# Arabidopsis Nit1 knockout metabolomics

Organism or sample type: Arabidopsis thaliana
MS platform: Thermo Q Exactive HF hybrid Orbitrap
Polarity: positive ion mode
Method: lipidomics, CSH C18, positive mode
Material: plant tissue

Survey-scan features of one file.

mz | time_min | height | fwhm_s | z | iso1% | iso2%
692.6566 | 7.54 | 1.1e6 | 4 | 1 | 48 | 15
714.6386 | 7.54 | 7.9e5 | 4 | 1 | 57 | -
620.5775 | 7.55 | 3.9e6 | 4 | 1 | 48 | 11
646.5934 | 7.55 | 1.0e6 | 4 | 1 | 54 | -
688.6228 | 7.56 | 4.8e6 | 4 | 1 | 44 | 11
680.5988 | 7.56 | 1.3e6 | 4 | - | - | -
744.5938 | 7.58 | 6.7e5 | 4 | 1 | 53 | -
302.1449 | 7.58 | 1.3e6 | 10 | 1 | 13 | -
856.7260 | 7.58 | 7.7e5 | 4 | 1 | 54 | -
436.3425 | 7.58 | 5.2e5 | 11 | - | - | -
645.5439 | 7.58 | 5.1e5 | 8 | 1 | 43 | -
1131.2974 | 7.59 | 4.9e5 | 4 | 1 | 73 | 58
747.6816 | 7.60 | 1.4e6 | 4 | 1 | 62 | 26
805.6844 | 7.60 | 1.2e6 | 3 | 1 | 68 | 23
780.6302 | 7.60 | 1.1e6 | 7 | 1 | 56 | -
878.7072 | 7.60 | 9.7e5 | 4 | 1 | 54 | 17
706.6342 | 7.60 | 6.7e5 | 3 | 1 | 48 | 23
765.6919 | 7.60 | 5.3e5 | 4 | 1 | 57 | -
737.6218 | 7.60 | 5.0e5 | 5 | - | - | -
226.9516 | 7.60 | 5.0e5 | 11 | - | - | -
413.2668 | 7.60 | 1.8e6 | 8 | 1 | 27 | -
684.6514 | 7.60 | 8.9e5 | 4 | - | - | -
279.1528 | 7.60 | 7.5e5 | 7 | - | - | -
785.5871 | 7.61 | 4.6e5 | 5 | 1 | 66 | -
847.6437 | 7.63 | 2.8e6 | 4 | 1 | 62 | 22
163.1331 | 7.64 | 1.8e6 | 27 | 1 | 13 | -
666.6047 | 7.66 | 6.0e5 | 4 | - | - | -
842.6883 | 7.66 | 5.1e6 | 3 | 1 | 59 | 19
822.6230 | 7.66 | 2.5e6 | 3 | 1 | 65 | 22
854.6616 | 7.66 | 1.7e6 | 3 | 1 | 45 | 15
383.3676 | 7.66 | 1.0e6 | 3 | 1 | 22 | -
826.5973 | 7.66 | 1.0e6 | 5 | 1 | 56 | -
716.6407 | 7.66 | 8.1e5 | 3 | 1 | 48 | -
425.3784 | 7.66 | 7.9e5 | 3 | 1 | 34 | -
899.6061 | 7.66 | 7.5e5 | 3 | 1 | 65 | 12
425.8019 | 7.66 | 7.3e5 | 7 | 2 | 50 | -
407.3678 | 7.66 | 6.4e5 | 6 | 1 | 43 | -
670.6153 | 7.66 | 6.4e5 | 3 | 1 | 41 | -
479.3933 | 7.66 | 5.7e5 | 7 | 1 | 13 | -
656.5832 | 7.66 | 5.3e5 | 5 | 1 | 49 | -
635.5774 | 7.66 | 4.7e5 | 3 | - | - | -
1000.7592 | 7.67 | 1.1e6 | 3 | 1 | 57 | 19
549.4889 | 7.67 | 8.1e5 | 3 | 1 | 41 | -
732.6668 | 7.68 | 3.9e6 | 3 | 1 | 59 | 18
789.5944 | 7.68 | 1.5e6 | 6 | 1 | 60 | 20
413.8018 | 7.68 | 1.2e6 | 7 | 2 | 47 | -
872.6175 | 7.68 | 9.3e5 | 3 | 1 | 47 | -
772.6147 | 7.68 | 7.9e5 | 2 | - | - | -
861.0703 | 7.68 | 7.1e5 | 3 | 2 | 53 | -
191.1069 | 7.68 | 5.4e5 | 3 | - | - | -
934.7349 | 7.68 | 4.8e5 | 3 | 1 | 59 | -
151.0756 | 7.68 | 3.5e6 | 4 | 1 | 8 | -
192.1631 | 7.68 | 1.7e6 | 4 | 2 | 18 | -
772.2741 | 7.68 | 1.4e6 | 3 | 1 | 65 | 60
766.6521 | 7.68 | 1.4e6 | 5 | 1 | 73 | -
192.4139 | 7.68 | 1.1e6 | 4 | - | - | -
795.6765 | 7.68 | 5.2e5 | 3 | - | - | -
192.1688 | 7.69 | 1.2e6 | 4 | 2 | 16 | -
192.4195 | 7.69 | 7.0e5 | 4 | - | - | -
1131.2966 | 7.69 | 5.0e5 | 4 | 1 | 111 | 64
156.1134 | 7.70 | 1.2e6 | 41 | - | - | -
214.1057 | 7.71 | 5.7e5 | 18 | - | - | -
909.7207 | 7.71 | 1.6e6 | 4 | - | - | -
816.7236 | 7.71 | 9.7e5 | 4 | 1 | 47 | -
194.1214 | 7.72 | 4.6e5 | 14 | - | - | -
886.7358 | 7.73 | 2.4e6 | 4 | 1 | 53 | 15
236.1679 | 7.73 | 2.1e6 | 66 | 1 | 13 | -
131.1630 | 7.73 | 1.9e6 | 3 | - | - | -
769.4888 | 7.73 | 6.2e5 | 8 | 1 | 56 | 16
751.7132 | 7.73 | 5.8e5 | 4 | 1 | 53 | -
685.6651 | 7.73 | 5.0e5 | 6 | 1 | 67 | -
630.5983 | 7.73 | 4.0e6 | 3 | 1 | 53 | 13
908.7177 | 7.73 | 2.2e6 | 4 | - | - | -
892.2448 | 7.73 | 1.6e6 | 3 | - | - | -
893.2456 | 7.73 | 1.6e6 | 3 | 1 | 82 | 35
882.0286 | 7.73 | 1.3e6 | 2 | 2 | 116 | -
448.8411 | 7.73 | 1.0e6 | 4 | 2 | 66 | -
209.0811 | 7.73 | 1.0e6 | 2 | - | - | -
162.1491 | 7.73 | 9.0e5 | 3 | - | - | -
191.0706 | 7.73 | 8.7e5 | 4 | - | - | -
895.0372 | 7.73 | 8.0e5 | 3 | 2 | 148 | -
750.6300 | 7.73 | 7.0e5 | 8 | - | - | -
896.6733 | 7.73 | 6.1e5 | 3 | 1 | 70 | -
162.1534 | 7.73 | 5.8e5 | 3 | - | - | -
653.5642 | 7.74 | 2.1e6 | 4 | 1 | 51 | -
749.6233 | 7.74 | 7.3e5 | 9 | - | - | -
628.5888 | 7.75 | 5.7e5 | 4 | 1 | 38 | -
633.5444 | 7.76 | 1.1e6 | 4 | 1 | 45 | 7
800.7295 | 7.78 | 1.3e6 | 4 | 1 | 60 | 20
806.6884 | 7.78 | 6.1e5 | 4 | 1 | 42 | -
226.9517 | 7.78 | 5.1e5 | 8 | - | - | -
784.5503 | 7.80 | 3.5e6 | 6 | 1 | 47 | 13
392.7786 | 7.80 | 9.3e5 | 5 | 2 | 47 | -
805.6847 | 7.80 | 9.3e5 | 4 | - | - | -
646.5934 | 7.80 | 9.2e5 | 5 | 1 | 52 | -
789.6173 | 7.80 | 6.4e5 | 3 | 1 | 56 | -
722.6467 | 7.80 | 5.0e5 | 4 | 1 | 57 | -
821.6282 | 7.80 | 4.6e5 | 4 | - | - | -
835.6440 | 7.81 | 2.4e6 | 3 | 1 | 65 | 18
413.2669 | 7.81 | 1.9e6 | 6 | 1 | 25 | -
436.3427 | 7.81 | 4.7e5 | 10 | 1 | 17 | -
830.6889 | 7.84 | 1.9e6 | 5 | 1 | 59 | -
775.6801 | 7.84 | 5.7e5 | 4 | 1 | 59 | 8
395.3679 | 7.84 | 6.6e5 | 5 | - | - | -
397.3836 | 7.86 | 3.9e6 | 4 | 1 | 33 | 6
782.6460 | 7.86 | 1.9e6 | 5 | 1 | 49 | -
690.6387 | 7.86 | 1.5e6 | 5 | 1 | 51 | -
575.5046 | 7.86 | 7.4e5 | 4 | 1 | 35 | -
214.1021 | 7.87 | 1.6e6 | 23 | - | - | -
1002.7750 | 7.87 | 1.2e6 | 4 | 1 | 63 | 27
813.6225 | 7.87 | 8.8e5 | 4 | - | - | -
214.0804 | 7.87 | 1.8e6 | 12 | - | - | -
586.5929 | 7.89 | 9.3e5 | 4 | 1 | 54 | -
814.6256 | 7.89 | 5.6e5 | 4 | 1 | 38 | -
710.6669 | 7.89 | 3.1e6 | 6 | 1 | 48 | 13
595.4731 | 7.89 | 1.5e6 | 3 | 1 | 43 | -
680.6566 | 7.89 | 1.5e6 | 4 | 1 | 44 | 16
597.4889 | 7.89 | 1.4e6 | 3 | 1 | 41 | -
854.6654 | 7.89 | 1.2e6 | 4 | 1 | 46 | -
551.5558 | 7.89 | 6.9e5 | 3 | 1 | 37 | -
409.3836 | 7.89 | 6.3e5 | 4 | 1 | 32 | -
808.5501 | 7.89 | 4.8e5 | 9 | 1 | 63 | -
747.6085 | 7.90 | 8.9e5 | 6 | 1 | 52 | -
813.5713 | 7.90 | 7.5e5 | 4 | 1 | 48 | -
896.6742 | 7.90 | 7.2e5 | 4 | 1 | 59 | -
1032.8411 | 7.90 | 5.3e5 | 5 | 1 | 83 | 32
702.6384 | 7.90 | 4.7e5 | 3 | - | - | -
423.2898 | 7.91 | 1.3e6 | 4 | 1 | 37 | -
232.1199 | 7.92 | 1.7e6 | 22 | - | - | -
732.6480 | 7.92 | 1.3e6 | 4 | 1 | 55 | -
226.5611 | 7.93 | 3.1e6 | 4 | 1 | 11 | -
957.2727 | 7.93 | 3.1e6 | 4 | 1 | 82 | 77
226.8111 | 7.93 | 2.7e6 | 4 | 2 | 48 | -
227.0606 | 7.93 | 2.5e6 | 4 | 2 | 26 | -
933.2729 | 7.93 | 2.4e6 | 4 | 1 | 85 | 73
226.5683 | 7.93 | 1.8e6 | 4 | - | - | -
784.6617 | 7.93 | 1.8e6 | 4 | 1 | 54 | -
226.8184 | 7.93 | 1.7e6 | 4 | 2 | 43 | -
907.3459 | 7.93 | 1.4e6 | 4 | 1 | 91 | -
227.0679 | 7.93 | 1.4e6 | 4 | 2 | 24 | -
891.2399 | 7.93 | 1.2e6 | 3 | 1 | 76 | 67
908.1749 | 7.94 | 8.4e5 | 3 | - | - | -
789.6179 | 7.94 | 8.2e5 | 4 | 1 | 70 | 18
976.3388 | 7.94 | 7.2e5 | 3 | - | - | -
977.3405 | 7.94 | 7.1e5 | 4 | 1 | 74 | 54
914.2550 | 7.95 | 1.3e6 | 4 | - | - | -
436.3426 | 7.95 | 5.4e5 | 7 | - | - | -
413.2667 | 7.97 | 2.0e6 | 8 | 1 | 28 | -
747.6823 | 7.97 | 6.6e5 | 3 | 1 | 59 | -
805.6840 | 7.97 | 5.6e5 | 3 | 1 | 43 | -
650.6247 | 7.97 | 5.5e5 | 3 | - | - | -
226.9517 | 7.99 | 5.6e5 | 7 | - | - | -
842.6652 | 7.99 | 7.3e5 | 5 | 1 | 74 | 17
636.5727 | 7.99 | 6.1e5 | 4 | 1 | 47 | -
1035.7479 | 7.99 | 4.9e5 | 3 | 1 | 49 | -
214.1021 | 8.01 | 1.3e6 | 15 | - | - | -
879.0219 | 8.02 | 1.2e6 | 3 | 2 | 80 | -
878.5209 | 8.02 | 4.9e5 | 5 | - | - | -
536.5775 | 8.03 | 3.9e6 | 3 | 1 | 39 | 8
922.7334 | 8.03 | 2.5e6 | 4 | 1 | 59 | 20
900.7515 | 8.03 | 2.5e6 | 4 | 1 | 53 | 19
867.6493 | 8.03 | 8.1e5 | 2 | 1 | 60 | -
784.6614 | 8.04 | 7.4e5 | 4 | 1 | 70 | -
862.6937 | 8.05 | 2.4e6 | 4 | 1 | 60 | 15
670.6370 | 8.07 | 2.5e6 | 5 | 1 | 45 | 11
883.0372 | 8.07 | 1.5e6 | 4 | 2 | 134 | -
702.6407 | 8.07 | 5.5e5 | 4 | 1 | 62 | -
819.6273 | 8.08 | 2.3e6 | 6 | 1 | 70 | 18
383.3678 | 8.08 | 2.2e6 | 3 | 1 | 28 | -
663.5338 | 8.08 | 2.1e6 | 5 | 1 | 40 | -
160.6480 | 8.08 | 1.2e6 | 3 | - | - | -
669.6155 | 8.08 | 9.4e5 | 5 | - | - | -
160.6523 | 8.08 | 8.5e5 | 3 | - | - | -
151.8888 | 8.08 | 8.0e5 | 3 | - | - | -
197.0811 | 8.08 | 5.7e5 | 3 | - | - | -
160.8988 | 8.08 | 5.5e5 | 3 | - | - | -
151.8927 | 8.08 | 5.2e5 | 3 | - | - | -
716.5515 | 8.08 | 4.6e5 | 5 | - | - | -
830.6892 | 8.10 | 1.4e6 | 3 | 1 | 56 | -
823.6434 | 8.10 | 1.1e6 | 7 | 1 | 82 | 18
760.6614 | 8.10 | 1.1e6 | 4 | 1 | 58 | 15
715.5473 | 8.10 | 1.0e6 | 5 | - | - | -
844.7038 | 8.10 | 6.3e5 | 4 | 1 | 74 | 18
129.1024 | 8.10 | 5.3e5 | 23 | - | - | -
492.4056 | 8.10 | 4.6e5 | 3 | - | - | -
705.5186 | 8.11 | 6.5e5 | 4 | 1 | 52 | 44
835.6431 | 8.11 | 5.0e5 | 4 | - | - | -
749.6244 | 8.13 | 1.2e6 | 5 | - | - | -
750.6277 | 8.15 | 6.5e5 | 5 | - | - | -
413.2669 | 8.16 | 2.1e6 | 5 | 1 | 28 | 3
209.0812 | 8.16 | 1.1e6 | 4 | 1 | 15 | -
191.0707 | 8.16 | 8.4e5 | 4 | - | - | -
708.6308 | 8.16 | 6.4e5 | 3 | 1 | 56 | -
226.9517 | 8.17 | 5.7e5 | 7 | - | - | -
216.9230 | 8.19 | 4.9e5 | 6 | - | - | -
721.6272 | 8.20 | 1.1e6 | 2 | 1 | 61 | 17
214.0804 | 8.21 | 1.6e6 | 9 | - | - | -
214.0743 | 8.21 | 6.6e5 | 12 | - | - | -
967.2652 | 8.23 | 1.3e6 | 3 | 1 | 73 | 45
966.2647 | 8.23 | 1.2e6 | 3 | - | - | -
784.5499 | 8.23 | 8.7e5 | 4 | 1 | 36 | -
688.6405 | 8.24 | 4.7e6 | 3 | 1 | 59 | 13
846.2940 | 8.24 | 1.6e6 | 3 | 1 | 78 | 63
597.4887 | 8.25 | 5.0e6 | 4 | 1 | 42 | -
599.5031 | 8.25 | 1.1e6 | 3 | 1 | 30 | -
595.4714 | 8.25 | 9.9e5 | 4 | - | - | -
684.6145 | 8.25 | 4.8e5 | 3 | 1 | 52 | -
646.6142 | 8.26 | 5.3e5 | 3 | 1 | 61 | -
694.6364 | 8.27 | 5.0e5 | 3 | 1 | 36 | -
401.2902 | 8.28 | 2.4e6 | 4 | 1 | 24 | -
858.6823 | 8.28 | 1.3e6 | 3 | - | - | -
883.5390 | 8.28 | 7.2e5 | 4 | 2 | 102 | -
214.1056 | 8.28 | 5.6e5 | 8 | - | - | -
214.1018 | 8.28 | 1.4e6 | 5 | - | - | -
695.6138 | 8.30 | 2.6e6 | 3 | 1 | 44 | 17
425.3782 | 8.30 | 2.1e6 | 3 | 1 | 36 | -
268.2188 | 8.30 | 1.6e6 | 4 | 2 | 47 | -
663.6082 | 8.30 | 1.2e6 | 4 | 1 | 54 | -
812.5817 | 8.30 | 9.9e5 | 4 | 1 | 37 | -
159.0113 | 8.30 | 9.3e5 | 62 | - | - | -
768.7238 | 8.30 | 7.1e5 | 3 | - | - | -
134.1069 | 8.30 | 7.0e5 | 3 | - | - | -
878.6614 | 8.30 | 6.3e5 | 6 | - | - | -
444.3752 | 8.30 | 6.3e5 | 2 | - | - | -
553.4412 | 8.31 | 3.8e6 | 2 | 1 | 51 | -
203.1797 | 8.31 | 3.2e6 | 5 | 1 | 15 | -
858.7221 | 8.31 | 3.2e6 | 5 | 1 | 66 | 22
177.1640 | 8.31 | 3.1e6 | 5 | 1 | 10 | -
407.3677 | 8.31 | 2.0e6 | 5 | 1 | 32 | -
391.3363 | 8.31 | 1.8e6 | 5 | - | - | -
134.3585 | 8.31 | 1.2e6 | 2 | - | - | -
882.7347 | 8.31 | 1.1e6 | 3 | 1 | 60 | -
457.3837 | 8.31 | 1.1e6 | 4 | - | - | -
413.3208 | 8.31 | 1.0e6 | 4 | - | - | -
392.3399 | 8.31 | 8.1e5 | 2 | - | - | -
134.3618 | 8.31 | 7.7e5 | 2 | - | - | -
595.4893 | 8.31 | 7.1e5 | 3 | - | - | -
445.3823 | 8.31 | 6.9e5 | 2 | - | - | -
134.1100 | 8.31 | 4.7e5 | 2 | - | - | -
741.7481 | 8.31 | 4.7e5 | 5 | - | - | -
355.3364 | 8.32 | 1.1e6 | 5 | - | - | -
304.2103 | 8.32 | 9.8e5 | 2 | - | - | -
147.1170 | 8.32 | 8.3e5 | 4 | - | - | -
260.2457 | 8.32 | 7.8e5 | 2 | - | - | -
711.4430 | 8.32 | 6.4e5 | 1 | - | - | -
475.4306 | 8.34 | 1.1e6 | 4 | - | - | -
693.7878 | 8.34 | 8.8e5 | 2 | - | - | -
299.2738 | 8.34 | 8.4e5 | 5 | - | - | -
175.1484 | 8.34 | 8.1e5 | 4 | - | - | -
341.3208 | 8.34 | 5.1e6 | 4 | 1 | 27 | -
179.4152 | 8.34 | 4.8e6 | 5 | - | - | -
409.3835 | 8.34 | 4.3e6 | 4 | 1 | 30 | -
327.3050 | 8.34 | 3.6e6 | 4 | 1 | 29 | -
381.3519 | 8.34 | 3.6e6 | 4 | 1 | 40 | -
149.1327 | 8.34 | 3.4e6 | 4 | 1 | 17 | -
189.1640 | 8.34 | 3.1e6 | 5 | - | - | -
531.4934 | 8.34 | 3.1e6 | 4 | 1 | 31 | -
179.4203 | 8.34 | 3.0e6 | 5 | - | - | -
463.4306 | 8.34 | 2.6e6 | 4 | 1 | 41 | -
273.2580 | 8.34 | 2.4e6 | 4 | 1 | 13 | -
395.3678 | 8.34 | 2.3e6 | 5 | 1 | 38 | -
717.6152 | 8.34 | 2.2e6 | 5 | - | - | -
245.2268 | 8.34 | 1.9e6 | 4 | 1 | 14 | -
163.1483 | 8.34 | 1.9e6 | 5 | - | - | -
231.2110 | 8.34 | 1.8e6 | 5 | - | - | -
421.3833 | 8.34 | 1.5e6 | 4 | 1 | 31 | -
449.4146 | 8.34 | 1.4e6 | 4 | 1 | 25 | -
137.1327 | 8.34 | 1.4e6 | 5 | - | - | -
313.2894 | 8.34 | 1.4e6 | 4 | 1 | 17 | -
325.2894 | 8.34 | 1.4e6 | 5 | - | - | -
423.3994 | 8.34 | 1.1e6 | 2 | - | - | -
489.4462 | 8.34 | 1.1e6 | 4 | 1 | 25 | -
219.2111 | 8.34 | 1.0e6 | 4 | - | - | -
161.1327 | 8.34 | 1.0e6 | 5 | - | - | -
716.3225 | 8.34 | 9.1e5 | 4 | 1 | 52 | -
133.1013 | 8.34 | 8.1e5 | 4 | - | - | -
712.6416 | 8.34 | 7.9e5 | 4 | - | - | -
159.1170 | 8.34 | 7.4e5 | 4 | - | - | -
557.5088 | 8.34 | 7.1e5 | 3 | - | - | -
128.0622 | 8.34 | 6.9e5 | 3 | - | - | -
722.9988 | 8.34 | 6.6e5 | 3 | - | - | -
315.3053 | 8.34 | 6.5e5 | 2 | - | - | -
243.2111 | 8.34 | 6.4e5 | 5 | - | - | -
393.2919 | 8.34 | 6.2e5 | 4 | - | - | -
121.1014 | 8.34 | 6.0e5 | 4 | - | - | -
435.3993 | 8.34 | 5.8e5 | 3 | - | - | -
170.4098 | 8.34 | 4.9e5 | 5 | - | - | -
217.1953 | 8.35 | 3.6e6 | 4 | 1 | 16 | -
191.1797 | 8.35 | 3.4e6 | 4 | - | - | -
259.2424 | 8.35 | 3.3e6 | 4 | - | - | -
599.5555 | 8.35 | 2.3e6 | 4 | 1 | 49 | -
743.6824 | 8.35 | 2.0e6 | 5 | 1 | 42 | -
257.2267 | 8.35 | 1.5e6 | 4 | - | - | -
135.1170 | 8.35 | 1.5e6 | 4 | - | - | -
271.2424 | 8.35 | 1.3e6 | 5 | - | - | -
339.3052 | 8.35 | 1.1e6 | 3 | - | - | -
393.3523 | 8.35 | 1.0e6 | 4 | - | - | -
287.2737 | 8.35 | 9.3e5 | 2 | - | - | -
350.2548 | 8.35 | 9.2e5 | 60 | - | - | -
693.7999 | 8.35 | 8.8e5 | 5 | - | - | -
261.2581 | 8.35 | 7.9e5 | 4 | - | - | -
744.7017 | 8.35 | 7.6e5 | 5 | - | - | -
229.1955 | 8.35 | 6.4e5 | 2 | - | - | -
543.4935 | 8.35 | 6.1e5 | 3 | - | - | -
694.7531 | 8.35 | 5.7e5 | 5 | - | - | -
676.6042 | 8.36 | 4.1e6 | 4 | 1 | 49 | 13
850.6188 | 8.36 | 3.7e6 | 3 | 1 | 73 | 25
863.6741 | 8.36 | 2.7e6 | 3 | 1 | 53 | 11
205.1954 | 8.36 | 2.6e6 | 4 | - | - | -
545.5089 | 8.36 | 2.1e6 | 5 | 1 | 43 | -
749.6230 | 8.36 | 1.7e6 | 5 | 1 | 66 | -
285.2580 | 8.36 | 1.7e6 | 5 | - | - | -
353.3209 | 8.36 | 1.4e6 | 5 | - | - | -
461.4149 | 8.36 | 1.0e6 | 5 | 1 | 31 | -
170.4055 | 8.36 | 9.5e5 | 4 | - | - | -
180.4033 | 8.36 | 8.5e5 | 3 | - | - | -
551.4259 | 8.36 | 8.4e5 | 2 | - | - | -
491.4619 | 8.36 | 8.3e5 | 4 | - | - | -
573.5400 | 8.36 | 7.2e5 | 2 | - | - | -
367.3366 | 8.36 | 7.2e5 | 5 | - | - | -
771.6053 | 8.36 | 6.6e5 | 3 | - | - | -
151.1483 | 8.36 | 6.1e5 | 3 | - | - | -
180.4080 | 8.36 | 6.1e5 | 2 | - | - | -
571.5242 | 8.36 | 5.8e5 | 3 | - | - | -
717.0357 | 8.36 | 5.7e5 | 3 | - | - | -
737.6004 | 8.36 | 3.8e6 | 4 | 1 | 58 | 25
779.5839 | 8.36 | 1.5e6 | 2 | 1 | 30 | 23
717.5791 | 8.36 | 9.5e5 | 5 | - | - | -
188.0551 | 8.36 | 8.9e5 | 55 | - | - | -
304.2081 | 8.36 | 7.3e5 | 3 | - | - | -
784.5493 | 8.36 | 6.0e5 | 4 | - | - | -
699.5915 | 8.38 | 7.0e5 | 4 | - | - | -
884.7340 | 8.38 | 4.7e5 | 5 | - | - | -
813.6594 | 8.39 | 5.7e5 | 3 | - | - | -
191.0705 | 8.39 | 7.5e5 | 2 | - | - | -
868.0366 | 8.39 | 5.5e5 | 4 | 2 | 91 | -
698.5887 | 8.41 | 1.2e6 | 4 | - | - | -
304.2122 | 8.41 | 7.0e5 | 4 | - | - | -
245.0655 | 8.41 | 3.7e6 | 3 | - | - | -
245.3154 | 8.41 | 3.4e6 | 3 | - | - | -
245.5650 | 8.41 | 3.3e6 | 3 | 2 | 29 | -
1031.2899 | 8.41 | 3.3e6 | 3 | 1 | 91 | 86
1008.2922 | 8.41 | 2.6e6 | 4 | 1 | 84 | 46
1007.2906 | 8.41 | 2.5e6 | 4 | - | - | -
981.4001 | 8.41 | 2.1e6 | 3 | 1 | 88 | -
245.0735 | 8.41 | 2.1e6 | 3 | - | - | -
245.8149 | 8.41 | 2.0e6 | 3 | 2 | 26 | -
245.3236 | 8.41 | 2.0e6 | 3 | - | - | -
245.5732 | 8.41 | 1.9e6 | 3 | 2 | 25 | -
981.1614 | 8.41 | 1.9e6 | 3 | - | - | -
981.3727 | 8.41 | 1.6e6 | 3 | - | - | -
965.2558 | 8.41 | 1.4e6 | 2 | 1 | 75 | 92
1050.3579 | 8.41 | 1.4e6 | 3 | 1 | 96 | 81
245.8230 | 8.41 | 1.1e6 | 3 | - | - | -
719.6116 | 8.43 | 1.1e6 | 4 | 1 | 60 | -
214.1009 | 8.43 | 1.1e6 | 4 | - | - | -
302.1449 | 8.45 | 1.4e6 | 10 | - | - | -
226.9516 | 8.45 | 6.0e5 | 12 | - | - | -
163.1331 | 8.46 | 1.9e6 | 39 | - | - | -
697.6297 | 8.46 | 9.5e5 | 5 | 1 | 62 | 10
941.6528 | 8.46 | 3.0e6 | 4 | 1 | 70 | 23
864.7102 | 8.46 | 1.3e6 | 4 | 1 | 62 | 18
869.6661 | 8.46 | 6.6e5 | 2 | 1 | 59 | -
658.6146 | 8.47 | 5.4e5 | 3 | 1 | 55 | -
638.5882 | 8.47 | 5.1e5 | 4 | - | - | -
719.6736 | 8.49 | 5.8e5 | 4 | - | - | -
696.6878 | 8.49 | 2.0e6 | 4 | 1 | 50 | 16
216.1544 | 8.49 | 6.1e5 | 4 | - | - | -
247.1669 | 8.49 | 6.0e5 | 52 | - | - | -
951.7390 | 8.49 | 5.6e5 | 4 | 1 | 82 | 29
409.3836 | 8.50 | 5.7e5 | 4 | 1 | 34 | -
746.6823 | 8.50 | 4.8e5 | 4 | 1 | 57 | -
795.6300 | 8.51 | 3.7e6 | 4 | 1 | 67 | 18
708.6883 | 8.51 | 7.0e5 | 3 | 1 | 42 | -
871.5751 | 8.51 | 6.2e5 | 2 | 1 | 42 | -
839.6688 | 8.51 | 5.0e5 | 4 | - | - | -
660.6301 | 8.51 | 4.9e5 | 3 | 1 | 67 | -
817.6119 | 8.52 | 4.0e6 | 4 | 1 | 65 | 18
895.6797 | 8.52 | 3.7e6 | 4 | 1 | 60 | 21
892.7311 | 8.52 | 1.7e6 | 5 | 1 | 24 | -
840.6856 | 8.52 | 5.7e5 | 4 | - | - | -
216.9230 | 8.52 | 4.7e5 | 11 | - | - | -
800.7290 | 8.54 | 7.6e5 | 5 | 1 | 59 | 11
240.2689 | 8.56 | 1.9e6 | 4 | 1 | 18 | -
718.6873 | 8.57 | 1.2e6 | 4 | 1 | 50 | 13
836.7293 | 8.57 | 9.9e5 | 3 | 1 | 56 | 16
599.5043 | 8.57 | 1.7e6 | 4 | 1 | 38 | -
214.1056 | 8.58 | 5.4e5 | 27 | - | - | -
597.4888 | 8.59 | 1.7e6 | 4 | 1 | 40 | -
766.6510 | 8.60 | 3.9e6 | 5 | 1 | 60 | -
748.6133 | 8.60 | 5.7e5 | 6 | - | - | -
522.5616 | 8.60 | 5.3e5 | 4 | 1 | 38 | -
710.6458 | 8.62 | 1.2e6 | 4 | 1 | 47 | -
749.6229 | 8.62 | 7.0e5 | 6 | - | - | -
397.3835 | 8.63 | 8.8e5 | 7 | 1 | 30 | -
747.6086 | 8.63 | 6.6e5 | 8 | - | - | -
771.6059 | 8.63 | 4.6e5 | 4 | - | - | -
715.6016 | 8.63 | 5.7e5 | 4 | 1 | 53 | -
941.6529 | 8.63 | 5.0e5 | 4 | 1 | 72 | -
712.6608 | 8.64 | 6.1e5 | 4 | 1 | 50 | 22
